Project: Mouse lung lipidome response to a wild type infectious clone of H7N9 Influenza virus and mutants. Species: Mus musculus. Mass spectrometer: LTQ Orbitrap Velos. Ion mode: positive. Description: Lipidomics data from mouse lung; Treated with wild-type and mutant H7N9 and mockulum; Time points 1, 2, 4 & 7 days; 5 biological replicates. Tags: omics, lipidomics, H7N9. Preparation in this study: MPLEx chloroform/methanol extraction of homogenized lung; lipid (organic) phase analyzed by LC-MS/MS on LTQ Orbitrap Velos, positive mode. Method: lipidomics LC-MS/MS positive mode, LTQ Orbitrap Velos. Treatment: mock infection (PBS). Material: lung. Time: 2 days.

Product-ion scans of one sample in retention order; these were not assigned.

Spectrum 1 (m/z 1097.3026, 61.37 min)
vs > 50 %: 628.5026, 750.7306, 810.7411, 1037.9221, 1039.9016, 1063.1473, 1080.2635, 1081.0272
s 15–50 %: 498.4490, 589.2464, 637.1553, 814.5568, 830.6918, 841.8446, 903.5392, 931.0609, 998.0688, 1009.9377, 1019.9803, 1052.6194, 1081.7760, 1089.6627

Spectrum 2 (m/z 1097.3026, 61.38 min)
vs > 50 %: 1079.2896
s 15–50 %: 446.4221, 447.2726, 771.7386, 795.6118, 807.4427, 811.7272, 815.5024, 830.2030, 837.8293, 903.7706, 907.7822, 949.9832, 1008.9435, 1012.1107, 1035.9719, 1036.9967, 1037.9539, 1061.1095, 1062.2714, 1080.0464, 1080.9908

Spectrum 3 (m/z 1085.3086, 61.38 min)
vs > 50 %: 355.1665, 1037.2751, 1051.3254
s 15–50 %: 267.1894, 281.0224, 356.1572, 371.0954, 372.1418, 429.1357, 431.1280, 445.0925, 447.1424, 503.2161, 504.2677, 519.1604, 904.5004, 946.8605, 1000.6406, 1068.0385, 1068.8765
m 4–15 %: 1001.7532, 1054.3978

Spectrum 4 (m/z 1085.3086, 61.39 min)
vs > 50 %: 355.2487, 428.9861, 445.1287, 1067.0851, 1068.0437
s 15–50 %: 267.0408, 281.1153, 341.0087, 342.0839, 371.2456, 372.0177, 430.2109, 507.1614, 508.4657, 520.2413, 567.8314, 719.8895, 787.5386, 810.9834, 818.6188, 878.3063, 1025.2522

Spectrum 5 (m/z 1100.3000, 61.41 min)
vs > 50 %: 341.0956, 355.0229, 489.1544, 506.4451, 1026.0720, 1037.2560, 1038.2542
s 15–50 %: 429.1507, 491.3343, 563.1401, 581.0103, 711.1387, 782.9453, 800.0839, 810.6357, 818.6263, 887.8385, 896.7690, 1012.4608, 1034.7457, 1055.3065, 1081.9496

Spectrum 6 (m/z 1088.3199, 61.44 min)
vs > 50 %: 1039.1799
s 15–50 %: 355.0446, 429.0212, 503.0425, 1053.3168
m 4–15 %: 281.0870, 282.0449, 340.9932, 341.9636, 356.0856, 357.0674, 371.1200, 430.0764, 431.1246, 504.2172, 505.1384, 1038.0103
w ≤ 4 %: 267.0433, 372.1291, 373.1436, 1023.1968, 1039.8225

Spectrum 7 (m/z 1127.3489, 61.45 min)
vs > 50 %: 1108.9810
s 15–50 %: 772.2863, 788.3386, 811.7045, 822.5441, 834.7725, 871.5118, 954.8882, 1067.9758, 1083.0732, 1092.0197, 1110.0087
m 4–15 %: 492.0009, 563.2379, 712.4092, 823.8942, 867.6213, 870.7385, 966.7401, 996.9685, 1062.5532, 1066.9978

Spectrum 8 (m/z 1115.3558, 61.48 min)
vs > 50 %: 355.0957, 429.0793, 1039.3032
s 15–50 %: 281.1011, 282.0248, 341.0909, 356.0754, 357.0298, 371.1482, 430.0758, 431.1180, 503.1981, 504.2126, 505.1240, 577.3493, 1038.4279, 1053.4020
m 4–15 %: 250.9520, 267.0714, 445.1513, 446.1317, 447.2058

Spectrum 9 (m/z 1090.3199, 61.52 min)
vs > 50 %: 1041.1718
s 15–50 %: 357.1466, 1055.2324
m 4–15 %: 281.0310, 282.0860, 354.9971, 356.0977, 358.1523, 429.1403, 430.1950, 431.2249, 432.1418, 433.1560, 504.1762, 505.1292, 506.1675, 579.2686, 1038.5199, 1058.5797
w ≤ 4 %: 327.0256, 416.9934, 445.3287

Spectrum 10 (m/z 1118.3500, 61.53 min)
vs > 50 %: 355.1314, 356.1695, 357.0506, 429.1686, 430.2101, 431.0877, 506.2245, 1041.3534, 1055.2207
s 15–50 %: 281.0634, 341.0789, 343.1575, 358.1708, 373.1580, 432.1029, 447.2265, 503.0707, 504.2744, 505.2840, 507.1795, 614.7114, 1040.4802

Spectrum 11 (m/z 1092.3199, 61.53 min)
vs > 50 %: 1043.3252
s 15–50 %: 355.1594, 356.1745, 357.1170, 1042.3352, 1056.4349, 1057.3353
m 4–15 %: 358.0550, 359.2614, 372.1498, 429.9390, 431.0901, 432.2250, 581.0013

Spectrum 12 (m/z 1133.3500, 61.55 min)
vs > 50 %: 1115.3082
s 15–50 %: 426.3599, 431.1216, 453.5258, 628.4939, 755.7046, 772.0543, 772.7587, 784.8301, 785.8325, 810.8220, 877.0612, 881.8186, 891.0884, 970.8265, 971.9625, 994.4106, 1074.1365, 1075.5481, 1087.3070, 1088.8949, 1116.2180

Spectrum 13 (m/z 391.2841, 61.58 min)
vs > 50 %: 148.9408, 279.0922
s 15–50 %: 113.0584, 166.9138, 261.0751
m 4–15 %: 373.1893
w ≤ 4 %: 233.1854, 275.2063, 277.1559, 279.9911, 294.2624, 331.2073, 333.1201, 355.3174, 374.0996

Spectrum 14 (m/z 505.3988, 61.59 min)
vs > 50 %: 149.0452, 299.0625, 301.0590
s 15–50 %: 151.0418, 167.0557, 281.0515, 283.0487, 300.0635, 346.9742, 361.0264, 417.0356
m 4–15 %: 147.0663, 150.0436, 221.0844, 223.0809, 282.0529, 326.9620, 328.9636, 343.0164, 344.9765, 345.9774, 359.0324

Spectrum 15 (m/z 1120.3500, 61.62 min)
vs > 50 %: 357.0513, 358.0645, 1043.1487, 1057.4481
s 15–50 %: 281.0331, 283.0210, 355.0774, 356.1467, 359.0646, 429.1912, 430.1596, 431.2260, 432.1404, 433.1262, 504.1693, 505.1877, 506.1594, 507.1131, 508.1619, 615.7330, 633.7384, 1041.7682

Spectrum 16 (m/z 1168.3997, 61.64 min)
vs > 50 %: 1151.0734, 1151.9717
s 15–50 %: 758.0741, 760.1342, 835.7362, 898.0166, 993.3102, 1006.9958, 1013.3057, 1109.8998, 1111.4254, 1133.5818
m 4–15 %: 575.5537, 741.9834, 810.7438, 850.9449, 884.5956, 1055.0815, 1095.5751, 1107.1459, 1108.9225, 1110.6785

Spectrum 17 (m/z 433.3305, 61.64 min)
vs > 50 %: 98.9844
s 15–50 %: 149.0235, 363.0244
m 4–15 %: 149.0451, 151.0418, 208.9534, 210.9504, 343.0163, 345.0140, 361.0264, 362.0260
w ≤ 4 %: 95.0854, 109.1019, 150.0432, 163.8359, 167.0560, 169.0527, 227.0402, 313.2736, 328.9821, 344.0175, 346.9952

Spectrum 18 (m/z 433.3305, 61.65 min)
vs > 50 %: 127.0217, 141.0478, 275.0634, 289.0662, 344.9728
s 15–50 %: 85.1214, 99.1337, 148.9470, 293.0845, 307.1604, 320.8761, 322.8481, 343.0089, 344.0585, 415.3114
m 4–15 %: 210.9265, 318.9406, 346.0612, 416.2790
w ≤ 4 %: 208.8117, 321.8789, 323.8619

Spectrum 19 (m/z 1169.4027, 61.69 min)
vs > 50 %: 772.1915, 1153.1412, 1154.1373
s 15–50 %: 305.3162, 513.4344, 640.4808, 697.2709, 760.2004, 769.9376, 795.6681, 826.0187, 862.3059, 913.9125, 939.8324, 953.9661, 1009.7964, 1027.9635, 1034.9164, 1084.6647, 1086.8544, 1111.8566, 1134.7637

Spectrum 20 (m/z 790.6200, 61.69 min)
vs > 50 %: 605.6216
s 15–50 %: 184.0248
m 4–15 %: 184.9790, 237.0720, 649.5848, 747.6260
w ≤ 4 %: 186.0208, 238.1643, 239.0604, 604.6578, 606.4322, 745.7532, 772.7450, 773.6965

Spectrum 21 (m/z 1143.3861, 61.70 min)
vs > 50 %: 769.5835, 810.6769, 1126.1049
s 15–50 %: 549.7799, 571.7827, 638.0464, 663.7251, 835.6819, 847.2920, 859.6078, 879.5834, 884.8933, 896.1449, 898.0107, 901.0807, 981.8083, 1021.9080, 1056.4716, 1059.5674, 1103.1382, 1108.8553, 1126.9335

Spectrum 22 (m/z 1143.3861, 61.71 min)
vs > 50 %: 1124.8790, 1125.8276
s 15–50 %: 489.2791, 643.6661, 667.5710, 679.4607, 683.7410, 773.5870, 783.3253, 829.2129, 835.9772, 837.7253, 843.7478, 855.7429, 913.7910, 1044.1313, 1070.0121, 1080.0745, 1082.6144, 1083.7628, 1090.8839, 1122.3110

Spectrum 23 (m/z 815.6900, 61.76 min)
vs > 50 %: 184.0274
s 15–50 %: 185.0170
m 4–15 %: 796.7961, 797.7478
w ≤ 4 %: 186.0140, 630.7050, 755.6573, 756.7203, 757.6780, 772.6108

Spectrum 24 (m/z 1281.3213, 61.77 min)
vs > 50 %: 281.0201, 327.0606, 341.1161, 355.1323, 429.1228, 431.0338, 563.0718, 565.2535, 639.1136, 711.1674, 1247.3186
s 15–50 %: 357.0224, 401.0303, 445.2173, 475.1485, 489.1254, 490.1525, 491.1626, 638.2210, 713.0681, 727.3029, 787.1904

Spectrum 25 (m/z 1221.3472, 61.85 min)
vs > 50 %: 1160.9988, 1176.9545, 1204.0378
s 15–50 %: 444.5396, 644.7003, 749.6742, 788.4883, 822.7214, 838.7694, 872.7687, 954.8533, 1017.7782, 1046.9500, 1086.7922, 1089.6589, 1100.9180, 1134.7140, 1139.0973, 1140.0254, 1145.6187, 1163.8711, 1186.1904

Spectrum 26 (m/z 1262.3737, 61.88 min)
vs > 50 %: 970.9822, 1007.8666, 1188.6655, 1199.1774, 1244.4159, 1245.1653
s 15–50 %: 424.7755, 773.8837, 812.4905, 837.8035, 907.1393, 1003.2015, 1016.0668, 1040.0255, 1044.5515, 1166.1689, 1168.9207, 1171.9795, 1177.8062, 1181.3514, 1184.0044, 1225.9261

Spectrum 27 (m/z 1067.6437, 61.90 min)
vs > 50 %: 843.3960, 899.4587, 955.5212
s 15–50 %: 787.3323, 1011.5831
w ≤ 4 %: 731.2708

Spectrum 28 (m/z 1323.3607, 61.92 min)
vs > 50 %: 633.8644, 893.8138, 1175.3135, 1207.0927, 1238.0017, 1260.4559, 1305.3115
s 15–50 %: 372.0760, 404.0295, 423.3556, 669.7963, 786.9739, 810.7048, 858.4470, 908.3013, 941.1699, 962.9679, 998.7911, 1157.6665, 1221.5104, 1234.7054, 1262.1686

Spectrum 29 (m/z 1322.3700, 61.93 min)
vs > 50 %: 613.5400, 893.0846, 956.8693, 1120.0883, 1265.0624, 1291.9266
s 15–50 %: 490.2061, 582.0434, 749.7128, 795.4873, 831.2281, 869.6577, 995.1865, 1011.2520, 1020.9027, 1093.8600, 1118.9911, 1200.4965, 1220.2568, 1234.9130, 1243.4330, 1286.3453

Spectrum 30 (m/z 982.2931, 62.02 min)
vs > 50 %: 355.0212, 370.9915, 428.9665, 445.0844, 835.7092, 836.7594
s 15–50 %: 281.0363, 341.0002, 503.1459, 519.2148, 963.8820
m 4–15 %: 266.9785, 324.9899, 415.0961, 430.0945, 431.1094, 505.1685, 776.5907, 777.6031, 837.6226, 922.1870, 964.9177

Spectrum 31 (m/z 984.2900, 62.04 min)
vs > 50 %: 355.0353, 371.1252, 429.0590, 445.1668
s 15–50 %: 266.9591, 281.0613, 341.1322, 342.0706, 343.0820, 356.1074, 357.1086, 373.1213, 430.1978, 431.1519, 433.2750, 446.1868, 447.1688, 521.1724, 836.2644, 837.7985, 966.0260, 966.8259

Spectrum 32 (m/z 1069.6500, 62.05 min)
vs > 50 %: 789.3376, 844.3978, 845.4009
s 15–50 %: 788.3342, 900.4587, 901.4633, 957.5264
m 4–15 %: 732.2717, 733.2753, 787.3305, 843.3973, 956.5253
w ≤ 4 %: 676.2120, 713.3010, 731.2701, 899.4634

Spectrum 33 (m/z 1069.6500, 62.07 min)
vs > 50 %: 1013.6565
s 15–50 %: 957.6644
m 4–15 %: 956.6499, 1012.7207, 1014.4572
w ≤ 4 %: 1012.0929

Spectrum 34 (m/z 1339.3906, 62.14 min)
vs > 50 %: 776.6836, 815.8319, 830.3130, 939.1063, 980.3995, 1137.2002, 1221.9330, 1307.1807, 1322.4568
s 15–50 %: 495.2552, 564.4137, 669.1407, 777.6792, 782.4894, 791.1223, 806.8485, 859.1490, 928.1881, 1266.0745, 1275.4771, 1282.1658, 1289.4890

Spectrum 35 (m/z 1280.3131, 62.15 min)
vs > 50 %: 355.0070, 711.1810, 1246.2760
s 15–50 %: 281.0380, 326.9566, 355.9997, 371.2880, 400.9484, 415.0766, 429.1190, 430.2039, 475.1182, 476.0426, 489.1032, 490.1835, 503.4914, 563.1257, 564.1100, 637.0962, 712.2162, 727.2582, 1263.6566

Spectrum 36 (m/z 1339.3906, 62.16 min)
vs > 50 %: 563.1116, 1099.3334, 1278.8835, 1280.8375, 1295.6903, 1321.3297, 1322.3683
s 15–50 %: 372.0959, 684.3756, 750.8725, 835.7708, 847.8008, 871.7595, 936.0122, 1030.8397, 1031.8138, 1033.4924, 1140.2737, 1173.3022, 1209.9108, 1323.1642, 1324.4031

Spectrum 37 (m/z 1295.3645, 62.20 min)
vs > 50 %: 1260.4708
s 15–50 %: 429.2916, 445.2045, 1258.8901, 1259.6851
m 4–15 %: 281.0278, 281.9990, 341.2834, 342.0253, 355.1316, 369.2041, 371.3840, 430.3329, 503.1557, 504.1829, 520.2788, 725.4849, 1021.4479, 1037.5461
w ≤ 4 %: 267.1440, 325.0575, 415.2613

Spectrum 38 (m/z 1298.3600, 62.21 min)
vs > 50 %: 1263.4274
s 15–50 %: 355.1303, 357.1530, 1262.8008
m 4–15 %: 266.1187, 283.0913, 342.0680, 356.1956, 429.1749, 430.2335, 431.2214, 446.2039, 1041.2872, 1246.4596, 1247.1764
w ≤ 4 %: 281.1503, 358.1290, 373.6601, 432.2400, 433.0692, 503.3165, 504.4045

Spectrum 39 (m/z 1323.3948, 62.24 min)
vs > 50 %: 341.0276, 355.0352, 1262.4817
s 15–50 %: 282.2096, 324.8768, 326.9520, 339.1673, 343.2417, 344.0944, 356.1521, 429.1264, 430.2208, 431.1207, 432.0115, 503.2577, 505.2666, 959.8983
m 4–15 %: 283.0717, 357.1191, 448.2802, 578.2033, 1023.2749

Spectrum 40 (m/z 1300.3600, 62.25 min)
vs > 50 %: 1265.2035
s 15–50 %: 1263.7003
m 4–15 %: 357.1206, 431.1997

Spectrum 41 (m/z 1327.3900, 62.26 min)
vs > 50 %: 1264.3903
s 15–50 %: 343.0756, 355.0197, 356.0682, 357.1833, 358.0457, 374.1888, 429.1562, 430.0854, 431.0063, 432.1125, 447.0592, 503.3666, 505.1907, 506.8972, 581.2452, 1263.4382
m 4–15 %: 283.0780, 326.0197, 340.9143, 373.2000, 433.0124

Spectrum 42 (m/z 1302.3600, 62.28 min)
vs > 50 %: 1267.3484

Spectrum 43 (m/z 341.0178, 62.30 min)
vs > 50 %: 324.9873, 341.0184
m 4–15 %: 91.0577

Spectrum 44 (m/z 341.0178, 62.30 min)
vs > 50 %: 324.9844
s 15–50 %: 325.9791
m 4–15 %: 267.2568, 281.2399, 285.3577, 323.3225
w ≤ 4 %: 81.1167, 137.1595, 151.1867, 153.1140, 169.1001, 194.2375, 197.1953, 248.2967, 263.1704, 287.2580, 295.3164, 296.3294, 299.1837, 305.2641, 322.3884

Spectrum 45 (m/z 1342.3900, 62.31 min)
vs > 50 %: 355.0630, 433.1009, 817.5819, 1240.2664, 1324.3606, 1326.2358
s 15–50 %: 505.2008, 534.0416, 553.3470, 795.7236, 797.0081, 837.7338, 893.1752, 1137.1123, 1152.7650, 1194.3794, 1253.4657, 1260.1761, 1263.9799, 1282.3282, 1291.2367, 1327.2977

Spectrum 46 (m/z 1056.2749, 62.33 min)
vs > 50 %: 355.0224, 371.0139, 445.1286
s 15–50 %: 266.9036, 280.9559, 341.0659, 429.0855, 503.1200
m 4–15 %: 250.9245, 264.9696, 296.9660, 298.8816, 324.9964, 519.1509
w ≤ 4 %: 248.8913, 249.8282, 284.9010, 326.9932, 342.0327, 359.0049, 415.0568, 593.2070

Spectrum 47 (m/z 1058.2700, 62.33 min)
vs > 50 %: 355.0869, 371.1005, 445.1204
s 15–50 %: 266.9391, 281.0098, 340.9600, 343.0007, 356.1630, 357.1149, 372.1861, 373.1218, 429.0858, 430.1703, 431.1326, 446.1663, 447.0950, 505.2965, 519.2296, 520.1982
m 4–15 %: 267.9838, 342.0654, 521.1560

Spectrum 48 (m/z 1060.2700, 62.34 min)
vs > 50 %: 267.0292, 341.1066, 355.1358, 357.1815, 371.2066, 372.1865, 373.2072, 431.2282, 447.2516
s 15–50 %: 281.1033, 282.1673, 342.0975, 343.1567, 358.0820, 375.1331, 429.1661, 430.1443, 433.2885, 445.1875, 446.1942, 448.2549, 520.3058

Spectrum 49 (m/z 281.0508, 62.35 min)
vs > 50 %: 281.0514
s 15–50 %: 265.0198
m 4–15 %: 266.9993
w ≤ 4 %: 225.0429, 229.0017, 248.9900, 254.9643, 266.0201

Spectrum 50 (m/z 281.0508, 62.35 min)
vs > 50 %: 263.2083
s 15–50 %: 123.0823, 245.1756
m 4–15 %: 137.1708, 165.0498, 193.0007, 197.1982, 204.9265, 206.0414, 207.0006, 221.1642, 222.2259, 223.0933, 224.9405, 231.2590, 239.7716, 247.1287, 264.2934
w ≤ 4 %: 97.0236, 149.0671, 167.0059, 187.1927

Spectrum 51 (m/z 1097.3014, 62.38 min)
vs > 50 %: 785.3336, 835.8192, 836.9120, 913.0514, 982.6632, 1037.9663, 1062.0642, 1080.0996
s 15–50 %: 324.2866, 369.1299, 413.2903, 492.4013, 519.3586, 690.5441, 824.5815, 861.2069, 868.6537, 957.9355, 994.2449, 1011.0494, 1053.7772, 1064.0769

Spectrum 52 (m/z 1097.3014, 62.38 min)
vs > 50 %: 819.9379, 835.8374, 974.7017, 991.7695, 1079.1819, 1079.9561
s 15–50 %: 279.0059, 430.1511, 446.7316, 487.4986, 606.7578, 684.2728, 755.6143, 813.3423, 853.7333, 876.3727, 901.4962, 935.9448, 1033.7876, 1036.1453, 1040.2101, 1066.0773

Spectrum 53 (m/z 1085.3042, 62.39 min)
vs > 50 %: 355.1196, 459.3708, 1068.0126
s 15–50 %: 267.0313, 341.1030, 341.9838, 356.1445, 357.0765, 370.8829, 372.2097, 373.2199, 415.0924, 429.0948, 445.1790, 446.2245, 447.1532, 481.3015, 503.2341, 577.2703, 1025.5725, 1037.2579, 1069.3021

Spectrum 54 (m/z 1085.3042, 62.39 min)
vs > 50 %: 355.0210, 371.0982, 430.1452, 1067.1003, 1085.3082
s 15–50 %: 266.9409, 267.9687, 280.9662, 341.0573, 356.1620, 371.9646, 377.4446, 429.0487, 445.0656, 459.2186, 466.2468, 503.1519, 555.3359, 603.7423, 711.1730, 893.0989, 912.8124

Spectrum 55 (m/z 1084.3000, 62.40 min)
vs > 50 %: 341.0220, 355.1083, 371.2178, 445.2208, 1066.4731
s 15–50 %: 267.0425, 281.0543, 325.0312, 415.0601, 429.1135, 431.3889, 502.4698, 503.1487, 621.4956, 629.7046, 753.6521, 939.6539, 952.9103, 1027.3197, 1067.5770
m 4–15 %: 774.5616, 815.4050

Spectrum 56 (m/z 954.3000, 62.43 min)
vs > 50 %: 237.0796
s 15–50 %: 238.0795, 239.0766
m 4–15 %: 160.1803, 223.0634, 300.0508, 311.0986, 325.9577, 386.0248, 610.9217
w ≤ 4 %: 129.9445, 210.1147, 295.8460, 544.7640, 748.4601

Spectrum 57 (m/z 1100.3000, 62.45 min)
vs > 50 %: 280.9734, 341.0681, 429.1634, 802.0083, 809.9012, 810.7981, 823.7144, 977.9912, 995.0552, 1039.1725, 1082.1326
s 15–50 %: 491.4308, 563.4004, 794.8221, 824.9941, 837.7906, 895.8759, 900.7374, 1015.6648, 1021.9874, 1040.7983, 1083.2520

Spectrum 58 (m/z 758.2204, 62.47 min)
vs > 50 %: 149.0451, 281.0516, 299.0622, 359.0291, 415.0373
s 15–50 %: 221.0846, 225.0432, 239.0952, 285.0099, 341.0184, 344.9767, 355.0703
m 4–15 %: 147.0658, 167.0556, 184.0734, 326.9659, 429.0894, 475.0043
w ≤ 4 %: 223.0637, 295.1028, 400.9857, 503.1086

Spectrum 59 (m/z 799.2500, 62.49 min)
vs > 50 %: 184.0492
s 15–50 %: 657.6128, 739.6294, 781.8196
m 4–15 %: 658.7512, 740.5940, 755.4948, 756.6512, 780.7482
w ≤ 4 %: 185.0911, 411.0800, 516.5449, 525.4532, 587.1187, 615.7050, 675.7924, 737.8044, 738.9159, 741.6494, 743.4960, 765.6151, 790.3148

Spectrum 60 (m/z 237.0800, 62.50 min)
vs > 50 %: 116.9683, 195.0362
m 4–15 %: 134.9789, 237.0812
w ≤ 4 %: 152.9894

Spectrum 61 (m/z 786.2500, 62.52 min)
vs > 50 %: 183.9992, 726.5769
s 15–50 %: 503.1276, 667.0677, 727.5461
m 4–15 %: 185.0822, 281.0678, 429.0997, 577.2137, 601.6000, 602.5098, 644.6251, 645.7150, 725.5704, 767.7751, 768.9858
w ≤ 4 %: 221.0647, 355.1511, 524.4823, 603.5625, 651.2390, 741.0927

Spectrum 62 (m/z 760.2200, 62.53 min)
vs > 50 %: 149.0451, 221.0845, 281.0515, 299.0621, 359.0291
s 15–50 %: 167.0557, 184.0733, 225.0432, 239.0948, 282.0522, 283.0489, 300.0627, 301.0591, 341.0182, 343.0161, 355.0706, 357.0682, 360.0291, 361.0263, 415.0372, 416.0377, 417.0357

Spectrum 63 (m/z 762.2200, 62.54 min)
vs > 50 %: 184.0733
s 15–50 %: 149.0450, 281.0516, 283.0484, 299.0618, 300.0623, 301.0592, 343.0158, 357.0678, 361.0264, 417.0349
m 4–15 %: 151.0417, 221.0843, 223.0805, 225.0432, 282.0514, 359.0310, 360.0291, 362.0271, 363.0257, 418.0349, 419.0334
